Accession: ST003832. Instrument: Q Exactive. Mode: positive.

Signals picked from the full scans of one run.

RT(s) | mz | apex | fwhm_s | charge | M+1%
360 | 572.162 | 3.0e5 | 45 | 1 | 30
360 | 529.154 | 2.8e5 | 36 | - | -
360 | 231.108 | 2.6e5 | 30 | - | -
360 | 275.087 | 2.0e5 | 72 | - | -
360 | 615.183 | 1.8e5 | 25 | 1 | 43
360 | 155.075 | 1.7e5 | 24 | - | -
360 | 107.065 | 1.3e5 | 18 | - | -
360 | 151.058 | 1.1e5 | 21 | - | -
360 | 559.149 | 1.0e5 | 42 | - | -
360 | 193.143 | 9.1e4 | 36 | - | -
360 | 185.130 | 8.4e4 | 22 | - | -
360 | 215.131 | 8.4e4 | 19 | - | -
360 | 237.169 | 7.9e4 | 18 | - | -
360 | 85.028 | 7.7e4 | 34 | - | -
360 | 571.165 | 7.4e4 | 27 | - | -
360 | 213.087 | 7.2e4 | 31 | - | -
360 | 237.196 | 7.0e4 | 63 | - | -
360 | 626.176 | 7.0e4 | 24 | - | -
360 | 99.055 | 6.9e4 | 90 | - | -
360 | 151.056 | 6.5e4 | 21 | - | -
360 | 157.065 | 5.8e4 | 18 | - | -
360 | 118.050 | 5.7e4 | 30 | - | -
360 | 790.621 | 5.4e4 | 16 | - | -
360 | 126.055 | 5.0e4 | 37 | - | -
360 | 229.199 | 4.5e4 | 15 | - | -
362 | 137.045 | 3.3e5 | 25 | - | -
362 | 566.158 | 2.0e5 | 27 | - | -
362 | 159.092 | 1.6e5 | 21 | - | -
362 | 204.100 | 1.2e5 | 30 | - | -
362 | 313.143 | 1.2e5 | 109 | - | -
362 | 103.052 | 7.8e4 | 33 | - | -
362 | 231.124 | 7.5e4 | 105 | - | -
362 | 415.028 | 7.3e4 | 25 | - | -
362 | 598.139 | 7.2e4 | 48 | - | -
362 | 512.105 | 7.0e4 | 16 | - | -
362 | 170.060 | 6.8e4 | 16 | - | -
362 | 418.140 | 6.5e4 | 16 | - | -
362 | 483.149 | 6.1e4 | 7 | - | -
362 | 285.125 | 5.6e4 | 18 | - | -
362 | 675.203 | 4.9e4 | 18 | - | -
362 | 614.186 | 4.8e4 | 7 | - | -
362 | 296.131 | 4.4e4 | 18 | - | -
363 | 590.173 | 2.9e5 | 43 | - | -
363 | 157.072 | 1.9e5 | 25 | - | -
363 | 444.120 | 1.2e5 | 21 | - | -
363 | 182.190 | 1.2e5 | 31 | - | -
363 | 205.107 | 8.2e4 | 24 | - | -
363 | 473.264 | 7.9e4 | 99 | - | -
363 | 203.112 | 7.8e4 | 13 | - | -
363 | 157.079 | 6.4e4 | 27 | - | -
363 | 185.056 | 6.2e4 | 34 | - | -
363 | 144.979 | 6.0e4 | 13 | - | -
365 | 72.044 | 3.1e5 | 7 | - | -
365 | 120.070 | 1.1e5 | 25 | - | -
365 | 649.210 | 9.2e4 | 30 | - | -
365 | 103.039 | 7.2e4 | 21 | - | -
365 | 565.162 | 6.8e4 | 18 | - | -
365 | 134.031 | 5.7e4 | 12 | - | -
366 | 249.119 | 2.1e5 | 36 | - | -
366 | 576.156 | 1.1e5 | 39 | - | -
366 | 156.124 | 8.5e4 | 24 | - | -
366 | 138.092 | 8.5e4 | 19 | - | -
366 | 320.078 | 8.4e4 | 34 | - | -
366 | 150.053 | 8.1e4 | 16 | - | -
366 | 180.078 | 7.4e4 | 34 | - | -
366 | 132.081 | 6.9e4 | 24 | - | -
366 | 214.099 | 5.6e4 | 16 | - | -
366 | 218.102 | 5.3e4 | 40 | - | -
366 | 163.071 | 4.2e4 | 19 | - | -
366 | 537.078 | 4.1e4 | 9 | - | -
368 | 134.035 | 2.9e5 | 25 | - | -
368 | 560.144 | 1.7e5 | 28 | - | -
368 | 156.066 | 1.6e5 | 18 | - | -
368 | 327.103 | 1.3e5 | 48 | - | -
368 | 158.076 | 1.1e5 | 22 | - | -
368 | 542.135 | 9.6e4 | 24 | - | -
368 | 158.100 | 9.4e4 | 25 | - | -
368 | 312.092 | 9.1e4 | 22 | - | -
368 | 352.104 | 9.0e4 | 43 | - | -
368 | 142.098 | 8.0e4 | 31 | - | -
368 | 620.165 | 8.0e4 | 15 | - | -
368 | 358.196 | 7.7e4 | 48 | - | -
368 | 187.108 | 6.8e4 | 61 | - | -
368 | 456.098 | 6.1e4 | 25 | - | -
368 | 158.081 | 5.9e4 | 53 | - | -
368 | 192.138 | 3.9e4 | 18 | - | -
369 | 221.113 | 4.0e5 | 75 | - | -
369 | 428.084 | 2.6e5 | 10 | - | -
369 | 293.097 | 1.9e5 | 59 | - | -
369 | 294.081 | 1.7e5 | 19 | - | -
369 | 410.073 | 1.6e5 | 7 | - | -
369 | 138.056 | 1.0e5 | 37 | - | -
369 | 591.176 | 9.2e4 | 36 | - | -
369 | 101.060 | 9.2e4 | 135 | - | -
369 | 115.123 | 8.7e4 | 79 | - | -
369 | 376.086 | 6.9e4 | 22 | - | -
369 | 443.059 | 6.3e4 | 39 | - | -
369 | 139.049 | 5.6e4 | 25 | - | -
369 | 440.083 | 5.5e4 | 12 | - | -
369 | 181.084 | 4.9e4 | 21 | - | -
371 | 235.100 | 6.2e4 | 13 | - | -
371 | 102.082 | 5.9e4 | 39 | - | -
371 | 509.071 | 5.4e4 | 25 | - | -
371 | 708.233 | 5.3e4 | 18 | - | -
371 | 274.103 | 4.7e4 | 44 | - | -
372 | 408.113 | 3.9e5 | 55 | - | -
372 | 540.137 | 1.7e5 | 45 | - | -
372 | 709.230 | 1.7e5 | 33 | - | -
372 | 120.070 | 8.4e4 | 28 | - | -
372 | 104.059 | 6.6e4 | 30 | - | -
372 | 121.063 | 5.1e4 | 34 | - | -
372 | 87.055 | 4.0e4 | 16 | - | -
372 | 189.985 | 3.9e4 | 53 | - | -
374 | 558.146 | 3.8e5 | 43 | - | -
374 | 511.144 | 1.6e5 | 43 | - | -
374 | 331.153 | 1.3e5 | 40 | - | -
374 | 74.060 | 1.3e5 | 48 | - | -
374 | 321.140 | 8.3e4 | 18 | - | -
374 | 275.073 | 6.9e4 | 48 | - | -
374 | 102.028 | 6.1e4 | 39 | - | -
374 | 126.066 | 4.6e4 | 47 | - | -
375 | 119.082 | 4.6e5 | 46 | - | -
375 | 204.087 | 2.8e5 | 78 | - | -
375 | 612.154 | 1.2e5 | 37 | - | -
375 | 244.093 | 1.1e5 | 16 | - | -
375 | 497.128 | 7.3e4 | 33 | - | -
375 | 341.155 | 7.0e4 | 31 | - | -
375 | 343.063 | 4.5e4 | 42 | - | -
375 | 227.102 | 4.2e4 | 12 | - | -
377 | 557.149 | 8.3e4 | 40 | - | -
377 | 460.073 | 6.4e4 | 69 | - | -
378 | 412.108 | 2.7e5 | 55 | - | -
378 | 306.099 | 1.2e5 | 58 | - | -
378 | 494.100 | 9.3e4 | 61 | - | -
378 | 437.107 | 7.5e4 | 33 | - | -
378 | 175.043 | 5.3e4 | 10 | - | -
378 | 584.199 | 4.9e4 | 17 | - | -
380 | 498.126 | 3.6e5 | 59 | - | -
380 | 311.108 | 1.2e5 | 45 | - | -
380 | 537.166 | 4.2e4 | 21 | - | -
380 | 127.050 | 4.1e4 | 41 | - | -
381 | 569.210 | 6.0e4 | 18 | - | -
381 | 483.150 | 6.0e4 | 19 | - | -
381 | 261.108 | 5.9e4 | 24 | - | -
381 | 112.051 | 5.7e4 | 25 | - | -
381 | 326.108 | 4.9e4 | 29 | - | -
383 | 152.047 | 4.6e4 | 38 | - | -
384 | 484.146 | 2.1e5 | 48 | 1 | 20
384 | 587.221 | 1.5e5 | 31 | 1 | 27
384 | 174.076 | 1.3e5 | 24 | - | -
384 | 499.129 | 7.4e4 | 56 | - | -
384 | 128.071 | 7.4e4 | 31 | - | -
384 | 474.089 | 5.5e4 | 28 | - | -
384 | 481.194 | 4.8e4 | 23 | - | -
384 | 336.109 | 4.0e4 | 18 | - | -
386 | 438.123 | 9.7e4 | 43 | - | -
386 | 319.065 | 8.2e4 | 48 | - | -
386 | 394.097 | 7.7e4 | 45 | - | -
386 | 531.168 | 5.5e4 | 11 | - | -
386 | 118.123 | 4.1e4 | 14 | - | -
386 | 198.076 | 3.9e4 | 18 | - | -
387 | 296.131 | 4.3e4 | 9 | - | -
389 | 434.091 | 9.2e4 | 30 | - | -
389 | 586.200 | 4.9e4 | 21 | - | -
390 | 113.107 | 9.7e4 | 24 | - | -
390 | 155.048 | 5.4e4 | 14 | - | -
390 | 339.139 | 5.2e4 | 29 | - | -
390 | 163.075 | 4.9e4 | 26 | - | -
390 | 143.045 | 4.4e4 | 36 | - | -
392 | 208.045 | 6.0e4 | 39 | - | -
392 | 386.073 | 6.0e4 | 33 | - | -
393 | 146.045 | 4.0e5 | 17 | - | -
393 | 225.072 | 1.4e5 | 48 | - | -
393 | 461.358 | 1.1e5 | 109 | - | -
393 | 161.092 | 8.3e4 | 69 | - | -
393 | 134.081 | 7.3e4 | 17 | - | -
393 | 201.051 | 4.7e4 | 26 | - | -
393 | 440.084 | 4.3e4 | 24 | - | -
393 | 142.050 | 4.2e4 | 35 | - | -
393 | 242.099 | 4.1e4 | 14 | - | -
393 | 229.082 | 3.9e4 | 29 | - | -
395 | 180.050 | 8.7e4 | 20 | - | -
395 | 128.034 | 7.9e4 | 27 | - | -
395 | 311.037 | 6.2e4 | 27 | - | -
395 | 163.133 | 5.2e4 | 56 | - | -
395 | 103.131 | 5.0e4 | 20 | - | -
395 | 214.099 | 4.5e4 | 39 | - | -
395 | 83.085 | 4.0e4 | 36 | - | -
395 | 139.050 | 3.8e4 | 8 | - | -
396 | 202.082 | 1.2e5 | 18 | - | -
396 | 398.098 | 5.9e4 | 72 | - | -
396 | 173.165 | 5.6e4 | 21 | - | -
398 | 423.031 | 1.4e5 | 50 | - | -
398 | 162.998 | 8.6e4 | 67 | - | -
398 | 417.023 | 8.3e4 | 57 | - | -
398 | 206.048 | 4.2e4 | 26 | - | -
398 | 203.122 | 3.9e4 | 27 | - | -
399 | 395.097 | 4.0e5 | 75 | - | -
399 | 267.008 | 3.0e5 | 61 | - | -
399 | 232.043 | 2.9e5 | 39 | - | -
